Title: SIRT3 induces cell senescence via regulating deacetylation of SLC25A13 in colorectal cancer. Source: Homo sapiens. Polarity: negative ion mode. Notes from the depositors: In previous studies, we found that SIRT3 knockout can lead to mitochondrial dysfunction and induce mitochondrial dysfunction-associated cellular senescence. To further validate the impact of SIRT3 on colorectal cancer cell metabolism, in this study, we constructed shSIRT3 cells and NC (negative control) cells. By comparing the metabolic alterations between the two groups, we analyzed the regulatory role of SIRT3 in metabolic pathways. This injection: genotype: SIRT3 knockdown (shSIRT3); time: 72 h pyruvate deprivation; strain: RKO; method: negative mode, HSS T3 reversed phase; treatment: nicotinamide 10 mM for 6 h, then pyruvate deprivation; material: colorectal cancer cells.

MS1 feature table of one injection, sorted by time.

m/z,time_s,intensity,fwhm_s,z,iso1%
336.9913,102,1.1e6,12,-,-
207.9992,102,9.5e5,11,-,-
779.1029,102,7.7e5,13,-,-
166.0354,102,7.2e5,11,-,-
107.0345,102,4.3e5,7,-,-
492.0678,102,3.3e5,6,-,-
75.0069,102,3.1e5,6,-,-
479.1061,103,1.8e6,15,-,-
196.0460,103,1.6e6,12,1,7
213.0363,103,8.3e5,12,-,-
301.0902,103,8.1e5,8,-,-
149.0325,103,5.6e5,12,-,-
330.0419,103,5.2e5,10,-,-
165.0275,103,4.9e5,9,-,-
323.0722,103,4.0e5,8,-,-
143.0080,103,4.0e5,12,-,-
126.0290,103,3.9e5,17,-,-
320.0131,103,3.3e5,7,-,-
221.0109,103,3.2e5,10,-,-
444.0328,103,3.1e5,8,-,-
404.9972,103,3.0e5,7,-,-
290.9855,103,2.9e5,5,-,-
474.0761,103,2.9e5,9,-,-
231.8935,103,1.7e5,16,-,-
335.1083,104,1.3e6,13,-,-
506.1194,104,4.0e5,10,-,-
163.0231,104,3.1e5,6,-,-
435.0404,104,3.1e5,18,-,-
292.9844,104,2.8e5,5,-,-
363.0967,105,7.8e5,11,-,-
174.0003,105,7.4e5,22,-,-
150.0340,105,5.4e5,8,-,-
187.0206,105,4.8e5,9,-,-
269.9998,105,4.1e5,4,-,-
209.9963,105,3.5e5,9,-,-
334.9953,105,3.0e5,12,-,-
278.0285,105,2.4e5,6,-,-
150.0994,105,2.4e5,11,-,-
233.9455,105,1.7e6,25,-,-
278.0538,105,1.3e6,11,-,-
362.0494,105,1.2e6,11,1,8
449.0180,105,6.0e5,16,-,-
326.9624,105,5.5e5,13,-,-
279.0835,105,5.0e5,7,-,-
144.9576,105,3.4e5,5,-,-
157.0489,105,3.4e5,12,-,-
145.0125,105,3.2e5,7,-,-
280.0507,105,3.1e5,9,-,-
171.0183,105,3.0e5,18,-,-
149.9803,105,2.3e5,8,-,-
344.0973,105,2.1e5,7,-,-
288.0826,106,9.5e5,10,-,-
218.0281,106,8.7e5,11,-,-
480.1089,106,4.0e5,8,-,-
162.0179,106,3.8e5,25,-,-
337.9992,106,3.0e5,10,-,-
83.0232,106,2.5e5,34,-,-
300.0711,106,2.5e5,7,-,-
234.9536,106,2.4e5,18,-,-
780.1056,106,2.2e5,13,-,-
383.9771,106,2.1e5,5,-,-
127.0382,106,1.8e5,8,-,-
242.0769,107,1.4e6,10,-,-
283.0507,107,6.4e5,16,-,-
421.0054,107,5.9e5,15,-,-
96.8362,107,4.0e5,7,-,-
293.0436,107,3.8e5,9,-,-
465.9700,107,3.3e5,11,-,-
345.0089,107,3.2e5,12,-,-
544.0140,107,2.3e5,7,-,-
109.0389,107,2.1e5,15,-,-
674.0729,107,1.9e5,12,-,-
218.9810,107,1.8e5,7,-,-
173.0187,108,7.4e5,12,-,-
164.0369,108,6.8e5,24,-,-
380.9858,108,5.2e5,15,-,-
216.0297,108,3.4e5,6,-,-
293.9730,108,3.1e5,9,-,-
295.9716,108,3.1e5,12,-,-
511.0442,108,2.8e5,13,-,-
390.1137,108,2.1e5,7,-,-
382.9826,108,1.9e5,10,-,-
248.1129,108,1.8e5,16,-,-
413.0347,108,1.7e5,13,-,-
101.0226,109,1.9e6,37,-,-
187.0708,109,1.1e6,18,-,-
137.0226,109,6.4e5,78,-,-
424.0747,109,5.9e5,11,-,-
323.0471,109,4.2e5,13,-,-
413.0222,109,4.2e5,15,-,-
567.0958,109,3.7e5,11,-,-
282.0567,109,3.0e5,8,-,-
554.0422,109,1.8e5,4,-,-
127.0130,110,1.8e6,27,-,-
391.0146,110,9.4e5,15,-,-
195.8094,110,5.0e5,9,-,-
176.0548,110,3.7e5,8,-,-
146.9949,110,2.9e5,7,-,-
373.0275,110,2.6e5,14,-,-
339.0219,110,1.9e5,13,-,-
